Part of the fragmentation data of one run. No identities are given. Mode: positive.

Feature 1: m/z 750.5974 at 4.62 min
++ (4–15 %): [184.071, 360.326, 690.439, 715.568]
++++ (> 50 %): [413.265]

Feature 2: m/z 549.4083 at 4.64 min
+ (≤ 4 %): [137.101, 171.115, 175.145, 187.147, 239.178, 253.196]
++ (4–15 %): [133.100, 145.099, 204.982, 222.992, 237.158, 267.219, 283.202, 335.102, 335.120, 429.330, 489.265, 507.252, 507.274]
+++ (15–50 %): [317.106, 489.244]
++++ (> 50 %): [549.403]

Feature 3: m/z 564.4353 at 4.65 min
+ (≤ 4 %): [104.106, 181.026, 184.072]
++ (4–15 %): [133.089]
+++ (15–50 %): [547.340]
++++ (> 50 %): [564.435]

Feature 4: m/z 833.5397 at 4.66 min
+ (≤ 4 %): [163.111, 179.113, 335.173, 468.212, 486.226, 498.240, 524.278, 562.334, 564.332, 575.262, 630.323, 742.451, 759.478, 816.500]
++ (4–15 %): [217.158, 648.323, 704.386, 798.501]
+++ (15–50 %): [219.174, 417.158, 592.263]
++++ (> 50 %): [833.536]

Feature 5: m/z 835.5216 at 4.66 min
++ (4–15 %): [280.092, 404.144, 526.277, 592.289, 706.410, 715.467]
+++ (15–50 %): [163.111, 217.160, 220.178, 417.169, 419.154, 499.220, 600.341, 650.327, 744.440, 762.448, 775.490, 800.495, 832.846]
++++ (> 50 %): [219.174, 594.264, 835.517]

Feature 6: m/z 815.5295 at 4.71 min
+ (≤ 4 %): [116.971, 184.079, 334.189, 362.172]
++ (4–15 %): [195.059, 334.177, 552.354, 580.347, 643.307, 718.581, 719.278, 770.503, 798.494]
+++ (15–50 %): [195.035, 219.174, 643.289]
++++ (> 50 %): [815.530]

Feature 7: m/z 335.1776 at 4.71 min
++ (4–15 %): [57.071, 274.975]
+++ (15–50 %): [256.966]
++++ (> 50 %): [149.025]

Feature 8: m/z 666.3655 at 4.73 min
+ (≤ 4 %): [433.157]
++ (4–15 %): [509.186, 565.248]
++++ (> 50 %): [621.308, 666.368]

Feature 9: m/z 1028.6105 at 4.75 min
++ (4–15 %): [509.185, 565.246, 1028.609]
+++ (15–50 %): [638.334]
++++ (> 50 %): [621.309]

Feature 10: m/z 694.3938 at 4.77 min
+ (≤ 4 %): [184.073, 335.179, 565.239]
++ (4–15 %): [74.097]
+++ (15–50 %): [579.532, 621.302]
++++ (> 50 %): [694.395]

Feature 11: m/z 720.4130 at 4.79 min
+ (≤ 4 %): [125.000, 391.133, 403.113, 604.209, 621.331, 660.259, 698.268, 701.551]
++ (4–15 %): [100.112, 621.301]
+++ (15–50 %): [184.073]
++++ (> 50 %): [720.414]

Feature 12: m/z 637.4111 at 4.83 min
++ (4–15 %): [335.176, 453.122]
+++ (15–50 %): [509.185, 565.247]
++++ (> 50 %): [621.310]

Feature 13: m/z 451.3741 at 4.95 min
+ (≤ 4 %): [60.066, 171.100, 191.102, 198.959, 268.974, 390.994, 409.184, 415.358, 433.390, 434.325, 434.339]
++ (4–15 %): [286.924, 287.001, 391.047, 416.369, 418.340, 434.207]
+++ (15–50 %): [59.065, 416.353, 433.361]
++++ (> 50 %): [451.371]

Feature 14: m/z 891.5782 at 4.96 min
++ (4–15 %): [163.110, 217.158, 253.145, 306.104, 429.240, 468.205, 519.181, 575.256, 575.271, 686.375, 742.448, 743.430, 800.483, 831.427, 831.525]
+++ (15–50 %): [519.207, 524.271, 687.390, 743.456]
++++ (> 50 %): [219.174, 631.328, 891.571]

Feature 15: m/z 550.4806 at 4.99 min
+ (≤ 4 %): [378.132, 490.302, 507.374, 533.473]
++ (4–15 %): [161.066, 204.981, 318.107, 326.136, 335.116, 336.125]
+++ (15–50 %): [286.109, 490.258, 508.269]
++++ (> 50 %): [88.114, 550.483]

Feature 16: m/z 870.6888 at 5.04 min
++ (4–15 %): [167.034, 279.160, 445.369, 810.485, 852.614, 870.681]
+++ (15–50 %): [149.023, 463.380, 480.403]
++++ (> 50 %): [391.285]

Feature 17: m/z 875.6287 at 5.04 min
++ (4–15 %): [485.357]
+++ (15–50 %): [875.635]
++++ (> 50 %): [413.266]

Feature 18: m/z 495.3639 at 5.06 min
++ (4–15 %): [59.064, 413.259]
+++ (15–50 %): [153.057, 495.370]
++++ (> 50 %): [419.355]

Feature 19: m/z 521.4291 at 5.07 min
++ (4–15 %): [416.358, 444.398, 461.380, 503.289, 503.393, 504.372, 504.434]
+++ (15–50 %): [59.063]
++++ (> 50 %): [521.428]

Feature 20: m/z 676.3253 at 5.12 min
++ (4–15 %): [125.000, 185.077]
++++ (> 50 %): [184.074]

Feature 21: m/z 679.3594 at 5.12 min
++ (4–15 %): [59.066, 86.102, 124.999, 167.062, 474.460, 498.473, 498.491]
+++ (15–50 %): [185.076, 186.078, 499.489, 622.466, 622.487, 623.484]
++++ (> 50 %): [184.074, 675.542, 676.548, 679.361]

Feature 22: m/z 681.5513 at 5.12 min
+ (≤ 4 %): [377.087, 433.148, 468.474, 516.487, 561.330, 583.287, 621.303]
++ (4–15 %): [639.327]
+++ (15–50 %): [498.484, 622.479]
++++ (> 50 %): [681.549]

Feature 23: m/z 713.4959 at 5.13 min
+ (≤ 4 %): [162.954, 444.229, 530.426, 530.475, 678.467]
++ (4–15 %): [184.073, 475.252, 503.285]
+++ (15–50 %): [654.427]
++++ (> 50 %): [713.500]

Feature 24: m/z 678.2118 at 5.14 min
++ (4–15 %): [125.001, 186.077]
+++ (15–50 %): [185.076]
++++ (> 50 %): [184.073]

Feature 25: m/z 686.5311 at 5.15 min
++ (4–15 %): [474.471, 492.480, 638.486, 656.995]
+++ (15–50 %): [184.074, 514.457, 638.450]
++++ (> 50 %): [675.542, 686.526]

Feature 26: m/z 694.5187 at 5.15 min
+ (≤ 4 %): [86.098, 137.136, 236.237, 264.267, 280.269, 319.997, 346.026, 419.247, 448.784, 579.550, 602.995, 614.505, 624.394, 628.400, 628.425, 654.409, 654.429]
++ (4–15 %): [492.476, 579.530, 664.978]
+++ (15–50 %): [474.464]
++++ (> 50 %): [694.516]

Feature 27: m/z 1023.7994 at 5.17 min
+ (≤ 4 %): [686.520]
++ (4–15 %): [184.074, 518.497, 519.507, 821.504, 1005.662]
+++ (15–50 %): [638.443]
++++ (> 50 %): [675.542, 697.520, 1023.793]

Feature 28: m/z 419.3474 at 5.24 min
+ (≤ 4 %): [85.103, 125.058, 141.053, 167.035, 271.116]
+++ (15–50 %): [149.023]
++++ (> 50 %): [153.055, 419.347]

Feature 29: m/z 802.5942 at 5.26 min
++ (4–15 %): [503.290, 504.291, 701.555]
+++ (15–50 %): [184.073, 740.503]
++++ (> 50 %): [784.584, 802.587]

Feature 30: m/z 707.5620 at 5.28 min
+ (≤ 4 %): [184.072, 494.489, 500.485, 518.486]
+++ (15–50 %): [524.500, 648.492]
++++ (> 50 %): [707.563]

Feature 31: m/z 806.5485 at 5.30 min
+ (≤ 4 %): [222.090, 341.121, 550.345, 603.528, 603.551, 606.407, 621.433, 621.541, 632.441, 658.361, 660.452, 661.422, 662.486, 693.455, 706.453, 748.547]
++ (4–15 %): [537.346, 650.436, 724.550]
+++ (15–50 %): [184.074, 661.465]
++++ (> 50 %): [806.553]

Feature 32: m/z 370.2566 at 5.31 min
+ (≤ 4 %): [57.089, 104.107, 120.085, 294.209]
++ (4–15 %): [118.918, 184.072, 222.019, 240.034, 361.273]
+++ (15–50 %): [136.930, 162.947, 180.959, 262.253]
++++ (> 50 %): [361.247, 370.257]

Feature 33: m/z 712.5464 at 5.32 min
++ (4–15 %): [500.481, 518.487, 529.476, 653.472, 683.008, 695.485]
+++ (15–50 %): [184.074, 540.475, 664.466]
++++ (> 50 %): [701.559, 712.546]

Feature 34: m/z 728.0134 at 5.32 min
+ (≤ 4 %): [651.382]
++ (4–15 %): [360.991, 379.001, 469.272, 469.289, 518.491, 664.459, 664.491, 668.442, 668.463]
+++ (15–50 %): [184.073, 500.482, 540.465, 540.490, 698.468]
++++ (> 50 %): [728.021]

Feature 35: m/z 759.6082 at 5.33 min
+++ (15–50 %): [184.074]
++++ (> 50 %): [701.558]

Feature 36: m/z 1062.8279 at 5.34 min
+ (≤ 4 %): [712.549]
++ (4–15 %): [184.072, 664.470, 723.563, 724.542, 804.092]
+++ (15–50 %): [723.535]
++++ (> 50 %): [701.556, 1062.818]

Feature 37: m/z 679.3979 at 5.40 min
+ (≤ 4 %): [185.076, 415.183]
++ (4–15 %): [59.064, 184.073, 621.347]
++++ (> 50 %): [679.394]

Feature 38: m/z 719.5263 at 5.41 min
+++ (15–50 %): [282.275, 671.607]
++++ (> 50 %): [184.073]

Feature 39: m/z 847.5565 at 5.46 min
++ (4–15 %): [219.174]
+++ (15–50 %): [552.344, 770.517]
++++ (> 50 %): [787.526, 847.559]

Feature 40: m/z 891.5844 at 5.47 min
+ (≤ 4 %): [831.526]
++ (4–15 %): [307.123, 346.173, 362.175, 461.197, 503.296, 525.281, 564.353, 581.343, 688.375, 727.511, 745.522, 787.516, 804.531, 804.558, 831.550, 831.587]
+++ (15–50 %): [219.174, 614.520, 743.447]
++++ (> 50 %): [799.513, 891.579]

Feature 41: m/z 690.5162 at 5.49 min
+++ (15–50 %): [185.076]
++++ (> 50 %): [184.074]

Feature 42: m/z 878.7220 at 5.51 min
++ (4–15 %): [432.360, 861.546]
++++ (> 50 %): [431.352, 601.518]

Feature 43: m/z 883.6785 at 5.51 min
++ (4–15 %): [187.033, 601.503, 689.561, 824.587]
++++ (> 50 %): [453.333, 883.673]

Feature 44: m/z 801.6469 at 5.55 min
+ (≤ 4 %): [219.173, 392.279, 393.290, 501.288, 742.492, 780.567]
+++ (15–50 %): [184.074]
++++ (> 50 %): [801.647]

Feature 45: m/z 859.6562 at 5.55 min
++ (4–15 %): [184.075, 799.520]
+++ (15–50 %): [469.361]
++++ (> 50 %): [413.266, 859.653]

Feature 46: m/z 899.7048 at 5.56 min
++ (4–15 %): [187.038, 430.374]
+++ (15–50 %): [453.390, 899.707]
++++ (> 50 %): [453.334]

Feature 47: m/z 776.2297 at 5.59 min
+ (≤ 4 %): [285.007, 299.062, 359.025, 389.115, 415.043, 725.169]
++ (4–15 %): [223.064, 267.001, 297.082, 519.137, 754.543]
+++ (15–50 %): [184.074, 281.050, 341.018, 355.069, 371.102, 429.090, 445.119, 503.109, 730.536, 741.195]
++++ (> 50 %): [776.230]

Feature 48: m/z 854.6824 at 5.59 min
++ (4–15 %): [113.133, 167.034, 184.075, 279.161, 810.502, 854.681]
+++ (15–50 %): [149.023, 429.373]
++++ (> 50 %): [391.286]

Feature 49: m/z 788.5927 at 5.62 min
+++ (15–50 %): [184.073, 788.589]
++++ (> 50 %): [730.535]

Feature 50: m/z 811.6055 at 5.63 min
++ (4–15 %): [339.288, 340.298, 625.518, 625.532, 753.512, 794.572]
+++ (15–50 %): [184.073, 575.497]
++++ (> 50 %): [626.522]

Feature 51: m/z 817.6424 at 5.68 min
++ (4–15 %): [219.175, 759.565, 800.522]
+++ (15–50 %): [184.074]
++++ (> 50 %): [730.537]

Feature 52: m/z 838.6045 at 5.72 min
++ (4–15 %): [578.523, 838.608]
+++ (15–50 %): [184.073]
++++ (> 50 %): [780.550]

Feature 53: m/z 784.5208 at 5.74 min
++ (4–15 %): [185.076, 757.544]
+++ (15–50 %): [184.073]
++++ (> 50 %): [219.175]

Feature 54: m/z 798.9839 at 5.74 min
++ (4–15 %): [167.034, 279.162, 408.317, 507.369, 613.516, 756.562, 779.461]
+++ (15–50 %): [149.025]
++++ (> 50 %): [184.074, 391.285]

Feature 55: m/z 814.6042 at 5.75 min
++ (4–15 %): [184.073]
+++ (15–50 %): [814.604]
++++ (> 50 %): [756.552]

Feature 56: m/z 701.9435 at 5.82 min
++ (4–15 %): [227.171]
++++ (> 50 %): [184.073]

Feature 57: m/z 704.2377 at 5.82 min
++ (4–15 %): [125.000]
++++ (> 50 %): [184.074]

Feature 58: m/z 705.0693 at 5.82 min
++ (4–15 %): [125.000, 686.568]
+++ (15–50 %): [185.077]
++++ (> 50 %): [184.074]

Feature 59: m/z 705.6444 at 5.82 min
++ (4–15 %): [687.569]
+++ (15–50 %): [185.077, 186.078]
++++ (> 50 %): [184.074]

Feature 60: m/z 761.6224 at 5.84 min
+++ (15–50 %): [184.073]
++++ (> 50 %): [703.573]

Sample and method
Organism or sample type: Homo sapiens
Sample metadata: time: visit 1; material: plasma; clinical group: metabolic syndrome
Dataset: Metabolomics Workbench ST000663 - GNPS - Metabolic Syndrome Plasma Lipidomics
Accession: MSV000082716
